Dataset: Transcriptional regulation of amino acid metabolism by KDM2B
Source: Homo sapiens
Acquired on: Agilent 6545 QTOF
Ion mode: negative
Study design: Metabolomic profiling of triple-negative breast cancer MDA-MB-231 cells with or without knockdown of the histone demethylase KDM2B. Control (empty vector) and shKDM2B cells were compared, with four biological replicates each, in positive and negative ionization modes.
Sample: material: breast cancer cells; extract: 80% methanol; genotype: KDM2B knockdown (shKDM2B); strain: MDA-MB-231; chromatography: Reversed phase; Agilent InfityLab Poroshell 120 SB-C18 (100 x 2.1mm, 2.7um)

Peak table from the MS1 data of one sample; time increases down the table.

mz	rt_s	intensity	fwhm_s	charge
372.1050	127	1.0e5	4	-
452.0984	127	9.2e4	4	-
333.0935	127	9.0e4	4	-
495.1170	127	4.8e4	3	-
310.0244	127	4.2e4	5	-
226.0717	128	2.2e5	4	-
327.0237	128	1.8e5	4	-
212.0556	128	1.3e5	4	-
346.1256	128	1.2e5	4	-
300.0255	128	1.1e5	6	-
150.0548	128	1.1e5	4	-
110.0234	128	1.1e5	5	-
278.0431	128	9.9e4	3	-
218.0394	128	9.8e4	4	-
399.0955	128	9.7e4	3	-
311.0498	128	8.2e4	5	-
131.0335	128	7.3e4	21	-
228.0872	128	7.3e4	4	-
245.0776	128	6.3e4	6	-
329.0201	128	5.7e4	4	-
739.9759	128	5.6e4	5	1
230.0663	128	5.5e4	6	-
451.1098	128	5.4e4	5	-
269.0587	128	5.2e4	5	-
586.1771	128	4.1e4	3	-
370.9945	128	4.0e4	5	-
295.9837	128	3.7e4	4	-
200.0558	128	3.6e4	4	-
461.0656	128	3.6e4	4	-
316.0406	129	8.8e4	7	1
265.0497	129	8.7e4	4	-
325.9969	129	7.4e4	4	-
418.0408	129	7.0e4	5	-
441.0806	129	6.7e4	4	-
253.9989	129	6.2e4	5	-
264.0275	129	5.8e4	6	-
219.0310	129	3.9e4	12	-
457.1008	130	6.5e4	5	1
400.0030	130	4.5e4	4	-
440.0221	130	4.1e4	5	-
